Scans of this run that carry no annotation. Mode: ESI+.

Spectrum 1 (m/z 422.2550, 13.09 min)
Ion m/z | RA
---: | ---:
80.9481 | 5.0
82.9452 | 7.3
90.9769 | 15.0
158.9643 | 8.4
218.9202 | 6.8
226.9514 | 6.4
297.2405 | 100.0
342.2704 | 24.2
377.1967 | 4.3

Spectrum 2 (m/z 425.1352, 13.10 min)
Ion m/z | RA
---: | ---:
83.0858 | 4.9
90.9769 | 8.7
356.2027 | 16.1
357.1476 | 100.0

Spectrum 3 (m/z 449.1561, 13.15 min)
Ion m/z | RA
---: | ---:
189.0426 | 14.8
328.1800 | 10.2
346.1927 | 22.4
363.0708 | 7.1
365.0875 | 7.3
369.2987 | 8.3
381.0821 | 20.7
383.0983 | 46.6
385.1165 | 11.4
403.1246 | 87.7
408.1331 | 21.6
421.1350 | 100.0
426.1401 | 75.8
444.1511 | 24.9

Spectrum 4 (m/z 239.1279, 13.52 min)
Ion m/z | RA
---: | ---:
89.0599 | 100.0
105.0337 | 79.4
105.0701 | 35.3
107.0858 | 35.8
119.0858 | 43.0
123.0805 | 35.1
133.0863 | 48.3
133.1015 | 55.2
161.0965 | 59.9
163.0757 | 87.3
179.1069 | 66.8
193.1224 | 45.1
221.1172 | 65.2
239.1242 | 72.2

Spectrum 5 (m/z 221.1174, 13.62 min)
Ion m/z | RA
---: | ---:
105.0702 | 41.8
119.0858 | 52.2
133.1014 | 64.1
147.0807 | 33.5
147.1169 | 42.4
157.1014 | 27.9
161.0600 | 38.9
161.0962 | 81.8
161.1328 | 36.5
175.0748 | 32.8
175.1118 | 87.2
203.0699 | 47.9
203.1063 | 63.3
221.1148 | 100.0

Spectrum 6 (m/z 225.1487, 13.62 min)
Ion m/z | RA
---: | ---:
107.0857 | 46.5
109.0649 | 42.1
109.1014 | 41.2
119.0857 | 62.8
121.1013 | 58.9
123.0805 | 49.1
137.0963 | 39.4
147.0805 | 57.4
151.0758 | 38.2
165.0912 | 100.0
179.1068 | 50.2
207.1014 | 39.8
207.1382 | 80.3
225.1466 | 50.1

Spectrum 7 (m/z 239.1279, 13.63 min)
Ion m/z | RA
---: | ---:
89.0599 | 100.0
105.0337 | 71.6
109.1014 | 32.9
119.0857 | 44.1
133.0861 | 40.8
133.1012 | 56.5
161.0963 | 53.5
163.0755 | 81.4
175.1121 | 38.7
179.1066 | 69.0
193.1224 | 46.2
207.1011 | 34.6
221.1171 | 68.0
239.1249 | 70.6

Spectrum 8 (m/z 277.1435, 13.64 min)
Ion m/z | RA
---: | ---:
105.0700 | 24.1
121.1015 | 25.2
131.0857 | 23.2
143.0862 | 22.7
145.1017 | 24.1
147.0806 | 25.0
157.0500 | 100.0
157.1021 | 21.5
171.1167 | 30.8
189.1278 | 24.1
217.1230 | 38.8
231.1376 | 43.2
253.8804 | 27.8
259.1323 | 46.9

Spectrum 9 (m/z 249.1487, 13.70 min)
Ion m/z | RA
---: | ---:
107.0857 | 37.0
119.0857 | 36.0
133.1013 | 40.0
147.1170 | 32.4
161.0961 | 42.1
171.1174 | 27.1
175.1118 | 32.3
189.0912 | 42.1
189.1272 | 43.3
203.1066 | 39.7
203.1429 | 42.7
231.1015 | 29.5
231.1368 | 49.5
249.1469 | 100.0

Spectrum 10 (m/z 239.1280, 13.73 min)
Ion m/z | RA
---: | ---:
89.0599 | 100.0
105.0337 | 83.2
119.0857 | 48.1
133.0863 | 44.8
133.1015 | 61.7
147.1170 | 46.7
161.0960 | 52.2
163.0756 | 86.1
165.0913 | 43.1
175.1122 | 44.8
179.1069 | 73.3
193.1227 | 64.2
221.1168 | 85.4
239.1242 | 77.7

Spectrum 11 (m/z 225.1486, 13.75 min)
Ion m/z | RA
---: | ---:
95.0858 | 45.4
105.0701 | 42.4
107.0857 | 49.8
119.0857 | 58.3
121.1015 | 55.8
123.0806 | 54.0
133.1015 | 42.8
137.0962 | 42.8
147.0806 | 78.5
165.0912 | 100.0
179.1067 | 56.2
207.1010 | 45.3
207.1382 | 85.1
225.1467 | 60.0

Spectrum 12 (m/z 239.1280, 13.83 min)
Ion m/z | RA
---: | ---:
89.0599 | 100.0
105.0337 | 83.9
107.0859 | 46.4
119.0856 | 52.7
123.0806 | 44.6
133.0862 | 48.9
133.1013 | 67.7
161.0963 | 59.1
163.0757 | 72.4
175.1121 | 46.8
179.1068 | 74.6
193.1223 | 58.4
221.1168 | 87.5
239.1252 | 82.9

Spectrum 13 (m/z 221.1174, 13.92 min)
Ion m/z | RA
---: | ---:
105.0700 | 50.0
119.0857 | 60.7
131.0859 | 28.4
133.1015 | 60.0
147.0807 | 36.0
147.1173 | 49.1
161.0599 | 39.2
161.0966 | 82.9
161.1329 | 33.3
175.0762 | 28.8
175.1120 | 85.7
203.0694 | 45.5
203.1064 | 56.1
221.1147 | 100.0

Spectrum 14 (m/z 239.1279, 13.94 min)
Ion m/z | RA
---: | ---:
89.0599 | 98.0
105.0337 | 91.5
107.0857 | 56.3
119.0858 | 55.5
123.0804 | 43.3
133.0864 | 45.6
133.1013 | 68.4
161.0963 | 77.6
163.0756 | 100.0
175.1122 | 50.7
179.1068 | 87.3
193.1224 | 67.8
221.1170 | 88.6
239.1243 | 84.9

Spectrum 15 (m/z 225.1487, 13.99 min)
Ion m/z | RA
---: | ---:
105.0700 | 50.8
107.0857 | 55.1
109.1014 | 46.7
119.0856 | 67.4
121.1013 | 53.3
123.0807 | 68.1
137.0964 | 43.3
147.0806 | 60.1
151.0757 | 49.6
165.0913 | 100.0
179.1068 | 66.7
207.1014 | 54.9
207.1380 | 82.0
225.1465 | 55.1

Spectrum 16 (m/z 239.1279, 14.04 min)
Ion m/z | RA
---: | ---:
89.0599 | 100.0
105.0337 | 67.1
107.0857 | 38.0
119.0857 | 47.5
133.0862 | 44.2
133.1014 | 55.5
147.1170 | 45.4
161.0963 | 58.1
163.0757 | 71.4
175.1120 | 51.5
179.1066 | 63.2
193.1225 | 64.9
221.1169 | 80.6
239.1248 | 84.1

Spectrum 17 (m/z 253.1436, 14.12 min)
Ion m/z | RA
---: | ---:
105.0701 | 55.6
119.0858 | 64.2
121.1015 | 52.0
133.1013 | 64.2
147.0806 | 52.2
147.1170 | 55.8
161.0964 | 58.6
175.1118 | 59.2
189.1278 | 51.6
193.0855 | 49.6
207.1378 | 56.0
217.1227 | 49.3
235.1326 | 100.0
253.1403 | 70.9

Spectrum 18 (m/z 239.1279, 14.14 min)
Ion m/z | RA
---: | ---:
89.0599 | 100.0
105.0338 | 69.2
107.0857 | 54.8
119.0857 | 56.1
123.0807 | 43.6
133.0862 | 52.8
133.1013 | 71.9
161.0963 | 63.2
163.0755 | 83.6
175.1119 | 49.7
179.1068 | 75.4
193.1226 | 67.7
221.1173 | 98.8
239.1250 | 87.0

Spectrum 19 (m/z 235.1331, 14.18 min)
Ion m/z | RA
---: | ---:
101.0600 | 43.7
105.0702 | 33.0
119.0856 | 38.6
133.1013 | 42.5
147.1170 | 47.3
157.1015 | 32.6
161.0963 | 59.7
175.0750 | 41.3
175.1118 | 64.5
189.0907 | 51.7
189.1277 | 66.3
217.0865 | 52.4
217.1223 | 79.6
235.1305 | 100.0

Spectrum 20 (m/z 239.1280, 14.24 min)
Ion m/z | RA
---: | ---:
89.0599 | 100.0
105.0337 | 68.8
107.0857 | 42.5
119.0857 | 51.4
123.0806 | 45.5
133.0863 | 45.7
133.1014 | 77.1
161.0964 | 58.0
163.0757 | 69.0
175.1121 | 60.2
179.1067 | 83.1
193.1224 | 79.1
221.1169 | 91.3
239.1248 | 93.4

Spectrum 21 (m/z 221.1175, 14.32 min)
Ion m/z | RA
---: | ---:
105.0701 | 36.2
119.0856 | 51.7
133.1015 | 48.4
147.0806 | 32.1
147.1172 | 44.7
157.1014 | 30.5
161.0601 | 31.9
161.0963 | 77.9
161.1326 | 30.8
175.0751 | 29.9
175.1119 | 67.8
203.0697 | 43.4
203.1061 | 60.8
221.1145 | 100.0

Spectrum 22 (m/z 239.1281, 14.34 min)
Ion m/z | RA
---: | ---:
89.0599 | 100.0
105.0337 | 70.6
105.0700 | 43.8
107.0858 | 45.5
119.0857 | 55.1
133.1014 | 78.7
147.1171 | 41.8
161.0964 | 68.8
163.0755 | 67.2
175.1118 | 60.2
179.1067 | 72.1
193.1222 | 66.2
221.1169 | 91.6
239.1244 | 79.6

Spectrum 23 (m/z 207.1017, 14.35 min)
Ion m/z | RA
---: | ---:
101.0598 | 100.0
105.0700 | 66.1
119.0857 | 86.7
131.1068 | 48.4
133.1013 | 79.4
147.0807 | 72.3
147.1170 | 73.8
149.0963 | 52.0
161.0964 | 82.5
161.1325 | 68.1
189.0545 | 68.5
189.0909 | 81.0
189.1275 | 70.2
207.0988 | 94.2

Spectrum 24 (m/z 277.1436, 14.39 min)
Ion m/z | RA
---: | ---:
93.0700 | 36.0
109.0649 | 31.5
119.0859 | 30.4
157.0499 | 91.8
157.1014 | 51.0
171.1172 | 42.5
175.1120 | 30.6
189.1274 | 34.8
199.1121 | 35.2
213.1282 | 29.8
217.1219 | 55.9
231.1380 | 58.4
259.1324 | 58.2
277.1458 | 100.0

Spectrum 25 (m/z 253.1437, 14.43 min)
Ion m/z | RA
---: | ---:
105.0701 | 53.9
107.0857 | 60.5
119.0857 | 65.1
133.1013 | 68.2
147.0808 | 57.6
147.1171 | 66.2
161.0966 | 67.8
175.1117 | 70.6
189.1272 | 59.4
193.1224 | 53.6
207.1375 | 60.8
217.1226 | 52.4
235.1324 | 100.0
253.1399 | 78.7

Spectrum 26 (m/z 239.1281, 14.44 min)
Ion m/z | RA
---: | ---:
89.0598 | 100.0
105.0336 | 55.4
119.0857 | 50.9
133.0861 | 38.1
133.1014 | 60.2
147.1172 | 40.7
161.0964 | 56.1
163.0756 | 60.4
165.0913 | 38.1
175.1119 | 53.2
179.1068 | 74.1
193.1222 | 62.5
221.1170 | 88.2
239.1246 | 88.1

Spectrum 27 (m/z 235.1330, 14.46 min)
Ion m/z | RA
---: | ---:
105.0703 | 33.4
107.0856 | 29.7
119.0858 | 43.4
133.1015 | 43.6
147.0809 | 34.1
147.1171 | 38.5
161.0965 | 41.8
175.0756 | 49.1
175.1120 | 63.5
189.0910 | 51.6
189.1276 | 48.2
217.0848 | 37.6
217.1219 | 53.8
235.1305 | 100.0

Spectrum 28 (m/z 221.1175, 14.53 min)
Ion m/z | RA
---: | ---:
90.9768 | 36.3
105.0700 | 51.2
119.0858 | 41.4
133.1014 | 55.9
147.0808 | 32.1
147.1169 | 39.1
161.0596 | 33.9
161.0963 | 87.2
161.1328 | 33.8
175.0758 | 31.9
175.1120 | 67.0
203.0696 | 51.1
203.1065 | 57.9
221.1143 | 100.0

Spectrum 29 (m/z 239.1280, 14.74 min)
Ion m/z | RA
---: | ---:
89.0599 | 100.0
105.0336 | 47.9
105.0699 | 33.9
107.0856 | 36.6
119.0856 | 40.3
133.0861 | 39.2
133.1014 | 54.5
161.0963 | 52.3
163.0757 | 61.0
175.1121 | 41.5
179.1068 | 62.8
193.1222 | 53.3
221.1169 | 67.0
239.1240 | 63.1

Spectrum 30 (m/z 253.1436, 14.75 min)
Ion m/z | RA
---: | ---:
105.0701 | 51.5
107.0856 | 58.5
119.0857 | 50.8
133.1014 | 52.1
147.0807 | 52.1
147.1170 | 54.9
161.0964 | 52.1
175.1120 | 69.2
189.1278 | 45.6
193.1225 | 48.6
207.1378 | 66.2
217.1227 | 57.3
235.1327 | 100.0
253.1404 | 67.2

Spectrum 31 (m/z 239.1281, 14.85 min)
Ion m/z | RA
---: | ---:
89.0599 | 100.0
105.0336 | 54.9
119.0857 | 45.6
133.0862 | 45.8
133.1013 | 46.1
147.1170 | 41.4
161.0965 | 57.7
163.0755 | 52.1
175.1120 | 50.3
179.1068 | 60.2
193.1226 | 51.0
203.1072 | 37.2
221.1168 | 83.1
239.1246 | 71.2

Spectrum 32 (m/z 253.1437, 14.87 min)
Ion m/z | RA
---: | ---:
105.0701 | 47.7
107.0857 | 54.3
119.0855 | 57.5
133.1014 | 59.7
147.1169 | 48.4
161.0961 | 52.1
175.0758 | 45.2
175.1120 | 60.3
189.1281 | 49.9
193.1222 | 46.7
207.1005 | 46.9
207.1386 | 59.9
235.1329 | 100.0
253.1412 | 75.2

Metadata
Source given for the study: environmental samples
Acquired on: Q Exactive
Study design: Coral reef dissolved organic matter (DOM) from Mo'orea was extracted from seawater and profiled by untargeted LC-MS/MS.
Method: Q Exactive LC-MS/MS, PPL extract
Setting: coral reef, Mo'orea
Material: seawater DOM (PPL extract)
Title: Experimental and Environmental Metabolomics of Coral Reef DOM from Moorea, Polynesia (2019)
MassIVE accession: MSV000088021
